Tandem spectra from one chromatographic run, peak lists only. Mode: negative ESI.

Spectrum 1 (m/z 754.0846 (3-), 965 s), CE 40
# mz;Abund
754.0848;100.0
188.9394;15.5
824.7300;13.3
877.7073;12.0
612.7995;11.6
930.6965;11.3
771.7407;10.8
718.7595;10.0
400.8670;8.9
304.2471;5.9
665.7853;5.5
506.8332;5.0
294.9047;5.0
983.6782;4.0
559.8134;3.5
772.2455;2.8
878.2245;2.8
1036.6510;2.7
666.2868;2.5
802.4121;2.4
641.2205;1.9

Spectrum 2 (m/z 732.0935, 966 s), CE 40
# mz;Abund
188.9395;100.0
592.0129;52.4
196.5504;46.1
245.6663;45.3
162.4017;40.6

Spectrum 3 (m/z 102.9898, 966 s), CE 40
# mz;Abund
56.9956;100.0
85.8869;56.1
95.0382;47.7
85.0241;46.7
89.1088;45.7

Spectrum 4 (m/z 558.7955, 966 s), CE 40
# mz;Abund
558.7942;100.0
70.4969;38.0
93.7556;34.4
151.9221;33.8
71.6588;33.4
193.4084;30.7
161.2539;30.4
68.6209;27.1

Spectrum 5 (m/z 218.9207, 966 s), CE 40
# mz;Abund
78.9591;100.0
76.9799;8.0

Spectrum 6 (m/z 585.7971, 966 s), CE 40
# mz;Abund
304.2531;100.0
226.0560;48.6
226.0806;46.5
509.4668;32.6
78.8691;31.2
53.9429;30.3
466.7132;29.8

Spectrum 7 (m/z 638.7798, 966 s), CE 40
# mz;Abund
227.8963;100.0
245.4008;85.8
304.2672;85.1
95.8249;71.6
118.6553;69.4
96.5502;69.3
138.6817;65.5

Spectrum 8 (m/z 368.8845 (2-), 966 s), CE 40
# mz;Abund
188.9395;100.0
294.9039;44.0
400.8691;28.3
402.8737;28.1
190.9437;27.9
348.8886;23.0
296.9082;16.7
401.8718;13.8
334.8975;13.3
304.2552;12.3
295.9076;12.2
56.9957;12.1
189.9427;11.4
336.8993;10.0
206.9507;9.5
228.9324;9.2
368.8848;7.8
226.3896;7.7
226.4146;6.6
591.7523;4.3
335.8980;4.3
284.5978;4.3
537.8148;3.7
156.5348;3.7
109.9639;3.6
73.0967;3.4
192.0471;3.3
85.8526;3.2
65.5521;3.2

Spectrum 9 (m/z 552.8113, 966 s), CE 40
# mz;Abund
304.2564;100.0
226.3602;66.4
532.8143;37.9
67.8356;31.5
68.6373;30.8

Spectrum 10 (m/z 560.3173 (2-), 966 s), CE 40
# mz;Abund
400.8687;100.0
188.9395;83.1
294.9037;69.3
506.8295;27.3
560.3159;26.5
401.8712;13.1
312.9153;11.9
612.7938;10.9
295.9071;10.2
189.9431;6.4
229.5005;6.4
425.8668;5.5
304.2507;5.4
276.5025;5.2
851.4266;5.2
974.0765;5.1
777.4692;4.8
782.5569;4.7
104.9075;4.7
115.3999;4.5
91.9446;4.1
121.0157;4.1

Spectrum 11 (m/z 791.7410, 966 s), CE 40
# mz;Abund
304.2566;100.0
188.9388;78.6
265.8315;39.1
219.9232;36.0
515.4231;35.2
643.5399;32.9
64.0858;30.9

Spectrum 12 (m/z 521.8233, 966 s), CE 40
# mz;Abund
479.8368;100.0
304.2553;70.2
474.2732;50.3
170.1887;47.2
68.9922;38.7
71.9195;36.3

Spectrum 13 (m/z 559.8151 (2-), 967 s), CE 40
# mz;Abund
188.9394;100.0
400.8687;99.1
559.8167;97.7
294.9040;76.5
506.8340;23.7
612.7957;7.1
718.7505;6.4
312.9143;5.7
206.9489;5.2
231.2381;5.1
942.3419;5.1
439.6778;5.0
946.8692;4.9
245.1185;4.5
128.3171;4.3

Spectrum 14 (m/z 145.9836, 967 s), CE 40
# mz;Abund
122.8171;100.0
98.2577;94.6
96.8221;92.9
56.5608;92.0
110.9966;84.9

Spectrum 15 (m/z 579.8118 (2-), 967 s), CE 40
# mz;Abund
400.8686;100.0
294.9042;65.2
188.9397;60.1
559.8164;58.9
506.8313;24.9
579.8105;21.7
612.7979;19.3
312.9158;5.3
206.9509;4.1
718.7660;3.8
1106.2605;2.9
340.9186;2.6
481.2141;2.6
141.9634;2.4
139.2097;2.4
166.7400;2.3
124.4904;2.3

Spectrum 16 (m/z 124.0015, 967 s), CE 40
# mz;Abund
102.0123;100.0
70.1800;89.7
61.4030;87.4
104.9728;86.6
55.7969;79.8

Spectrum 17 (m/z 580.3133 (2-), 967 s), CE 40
# mz;Abund
400.8689;100.0
559.8170;74.4
188.9395;70.2
294.9050;56.2
506.8286;34.3
560.3188;32.3
580.3094;24.6
612.7943;23.1
401.8723;15.3
507.8329;9.0
226.2749;8.0
87.9902;7.8
389.7847;7.3
87.5033;7.2
1116.8390;7.2
141.0891;6.5
125.6381;6.0
118.6609;5.8

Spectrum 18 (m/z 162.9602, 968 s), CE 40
# mz;Abund
56.9956;100.0
122.9676;91.5
162.9603;17.4
140.9782;11.8
109.1210;1.1

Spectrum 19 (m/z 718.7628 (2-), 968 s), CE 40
# mz;Abund
718.7632;100.0
400.8686;42.1
506.8334;23.8
612.7982;22.2
294.9041;21.8
188.9396;15.3
559.8167;8.3
312.9156;3.1
824.7291;2.5
665.7806;2.5
304.2518;1.6
771.7418;1.2
930.6839;1.2
206.9488;1.1
179.7026;0.8
1036.6632;0.6
100.2151;0.6
400.8217;0.5
109.3481;0.5
100.2215;0.5

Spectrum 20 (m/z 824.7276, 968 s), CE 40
# mz;Abund
400.8684;100.0
294.9041;83.8
188.9394;60.5
824.7285;60.4
506.8341;19.9
304.2756;12.9
612.7944;8.7
618.8219;7.8
535.8904;7.5
207.1330;7.4
283.7165;7.2
133.0074;6.6

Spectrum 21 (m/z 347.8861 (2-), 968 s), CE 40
# mz;Abund
188.9396;100.0
294.9039;55.9
400.8681;40.4
56.9956;12.9
347.8853;9.5
206.9503;6.1
506.8329;4.0
304.2449;3.9
312.9167;3.3
162.9600;3.0
294.9420;2.7
82.9752;2.3
59.9852;1.7
129.9777;1.4
73.5288;1.2
116.2541;1.2
139.2199;1.2
63.2087;1.1

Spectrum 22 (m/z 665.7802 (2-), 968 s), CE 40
# mz;Abund
665.7804;100.0
400.8685;42.3
188.9395;24.6
294.9040;19.7
506.8332;18.2
612.7972;16.6
718.7644;6.5
559.8153;5.9
206.9493;2.3
312.9141;2.3
824.7251;1.9
930.6833;1.4
227.0350;1.2
166.4558;1.1
304.2740;1.1
294.9422;1.0
401.8692;0.8
289.2769;0.6
141.2327;0.5
304.2400;0.5
195.8337;0.5
968.8154;0.5
162.9608;0.5

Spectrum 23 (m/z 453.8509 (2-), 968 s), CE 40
# mz;Abund
188.9396;100.0
400.8685;83.2
294.9041;61.8
453.8510;56.4
506.8320;22.3
226.0902;7.2
304.2497;6.1
206.9500;5.8
312.9135;5.5
401.8709;3.2
162.9610;2.2
831.5228;2.2
827.4620;2.1
91.5485;2.1
63.4939;1.8
243.9830;1.8
133.7881;1.7
179.7858;1.5

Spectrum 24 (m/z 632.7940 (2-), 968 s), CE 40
# mz;Abund
612.7983;100.0
400.8686;94.5
188.9395;48.8
294.9042;42.9
506.8328;30.1
632.7941;14.7
718.7624;7.5
559.8135;6.1
312.9133;5.4
824.7223;4.5
613.2985;4.3
304.2496;4.2
206.9491;4.0
294.8680;3.0
612.9158;2.7
294.9417;2.5
401.8744;2.2
544.0441;1.8
248.3326;1.7
153.1946;1.7
100.2157;1.6
1094.4241;1.6
164.7310;1.6
102.0296;1.5
158.4273;1.5
145.2343;1.4
153.4724;1.4

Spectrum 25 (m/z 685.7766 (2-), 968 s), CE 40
# mz;Abund
665.7808;100.0
400.8686;53.7
685.7772;43.8
188.9396;27.2
294.9043;24.8
612.7975;24.7
506.8338;22.8
559.8158;18.0
718.7673;7.7
824.7366;4.0
707.7731;2.6
666.2839;2.4
206.9504;2.4
312.9142;2.1
632.7910;1.6
304.2524;1.5
506.9189;1.5
930.6980;1.4
1036.6604;1.2
166.4409;1.1
665.4434;1.1
228.1380;1.0

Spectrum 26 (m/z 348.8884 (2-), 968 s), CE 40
# mz;Abund
188.9395;100.0
294.9042;47.5
400.8685;24.9
190.9439;21.7
56.9957;19.8
402.8728;18.1
189.9429;17.9
296.9094;16.1
295.9077;13.8
401.8728;10.1
206.9499;8.1
348.8874;8.0
312.9155;6.7
59.9850;4.4
162.9603;3.9
208.9546;2.8
314.9185;2.4
506.8307;2.2
508.8357;2.0
207.9534;1.9
336.7703;1.8
299.4545;1.7
62.5751;1.6
356.9038;1.6
225.5186;1.6
278.6909;1.5
57.2382;1.4
56.1841;1.3
55.5053;1.3

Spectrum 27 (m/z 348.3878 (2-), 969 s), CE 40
# mz;Abund
188.9396;100.0
294.9041;42.0
400.8689;29.5
56.9956;15.2
189.9429;13.5
295.9072;11.6
401.8712;10.3
206.9497;6.8
190.9432;5.1
312.9146;4.7
59.9851;4.6
296.9106;3.8
162.9608;3.6
402.8724;3.6
348.3869;3.2
304.2571;3.1
506.8335;2.3
82.9756;1.3
507.8351;1.3
313.9174;1.1

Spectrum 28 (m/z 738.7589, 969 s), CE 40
# mz;Abund
188.9398;100.0
304.2595;63.8
718.7637;37.4
400.8681;37.0
294.9025;27.8
472.7289;15.5
573.1738;15.1
56.9960;15.0
115.1504;15.0
304.2229;13.8

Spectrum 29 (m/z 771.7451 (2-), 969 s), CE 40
# mz;Abund
771.7455;100.0
612.7984;41.7
400.8688;34.0
665.7799;17.1
188.9396;16.8
294.9045;14.2
506.8332;12.3
559.8147;10.8
718.7635;8.1
824.7325;4.2
304.2503;2.9
930.6960;2.7
1036.6473;1.6
612.9154;1.6
613.3033;1.4
192.9476;1.3
206.9510;1.3
312.9150;1.3
153.2088;1.1
1365.7166;1.0
560.3298;1.0
192.9312;0.9
191.6226;0.9
132.8775;0.9
132.1190;0.9
138.9411;0.8

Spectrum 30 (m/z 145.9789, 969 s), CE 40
# mz;Abund
83.0014;100.0

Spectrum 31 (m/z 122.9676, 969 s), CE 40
# mz;Abund
56.9957;100.0
59.9852;57.1
63.5968;23.3
55.1141;23.2
69.3369;21.9
62.6795;21.7

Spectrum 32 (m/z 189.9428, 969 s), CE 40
# mz;Abund
189.9430;100.0
56.9956;78.5
60.9886;8.2
59.9852;7.8
83.9786;2.0
162.9602;1.6
163.9634;1.4
145.9831;1.4
115.9680;1.1
82.9749;1.0

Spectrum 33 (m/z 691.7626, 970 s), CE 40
# mz;Abund
333.9503;100.0
60.0157;95.4
89.8591;92.7
56.3932;87.2
168.5557;86.0
102.6963;85.3
124.5731;85.3
82.9703;83.2
70.7564;78.0

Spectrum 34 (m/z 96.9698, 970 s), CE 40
# mz;Abund
56.9956;100.0
78.9591;9.9
78.9669;4.8

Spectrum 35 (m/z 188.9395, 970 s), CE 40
# mz;Abund
188.9394;100.0
56.9956;75.2
59.9851;15.9
82.9751;5.7
162.9600;3.5
114.9645;1.5

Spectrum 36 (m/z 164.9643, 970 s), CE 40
# mz;Abund
56.9956;100.0
149.0095;45.0
124.9719;43.5
122.9676;28.8
59.0137;26.5
121.0294;12.4
142.9824;10.4
164.9641;9.8
140.9783;8.3
162.9605;5.5
74.9908;4.0
91.0222;2.7
93.0348;1.5
58.9912;1.2
66.0493;1.2

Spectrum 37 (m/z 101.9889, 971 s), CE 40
# mz;Abund
61.9883;100.0
56.9955;59.3
61.9962;28.0
52.0352;16.4
66.9598;15.6

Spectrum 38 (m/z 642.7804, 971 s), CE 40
# mz;Abund
598.7880;100.0
51.2817;39.8
92.8352;39.4
60.7485;39.0
67.0994;37.5
571.9655;36.7
52.4568;32.7

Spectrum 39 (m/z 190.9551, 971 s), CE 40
# mz;Abund
56.9956;100.0
84.9908;16.0
61.9895;11.9
59.9851;9.6
188.9399;8.0
162.9597;6.3
58.9998;4.0
84.9793;2.9
82.9751;2.7
164.9646;1.8
140.9767;1.5
150.1113;1.5

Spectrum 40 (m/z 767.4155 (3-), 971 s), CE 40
# mz;Abund
767.4167;100.0
754.0850;93.2
188.9394;38.5
930.7017;32.9
877.7147;30.3
612.7960;30.2
824.7282;25.8
983.6716;22.2
400.8687;20.8
718.7697;20.5
754.4132;15.3
665.7788;14.9
771.7443;13.8
294.9043;12.8
732.0939;12.4
559.8127;11.7
2279.8931;11.3
683.4412;10.9
931.1793;8.4
782.0717;7.6
878.2231;7.6
506.8371;7.4
1036.6431;7.1
304.2645;6.6
2280.6406;6.5
1142.6073;4.8
684.0988;4.7
180.2169;4.4
161.7049;4.3
707.8146;4.1

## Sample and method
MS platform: Thermo Q Exactive HF-X Orbitrap
Preparation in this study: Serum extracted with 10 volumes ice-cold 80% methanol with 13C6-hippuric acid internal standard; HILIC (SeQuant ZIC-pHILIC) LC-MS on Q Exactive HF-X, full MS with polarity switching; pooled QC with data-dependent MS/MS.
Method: negative ion data-dependent MS/MS
Run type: pooled QC
This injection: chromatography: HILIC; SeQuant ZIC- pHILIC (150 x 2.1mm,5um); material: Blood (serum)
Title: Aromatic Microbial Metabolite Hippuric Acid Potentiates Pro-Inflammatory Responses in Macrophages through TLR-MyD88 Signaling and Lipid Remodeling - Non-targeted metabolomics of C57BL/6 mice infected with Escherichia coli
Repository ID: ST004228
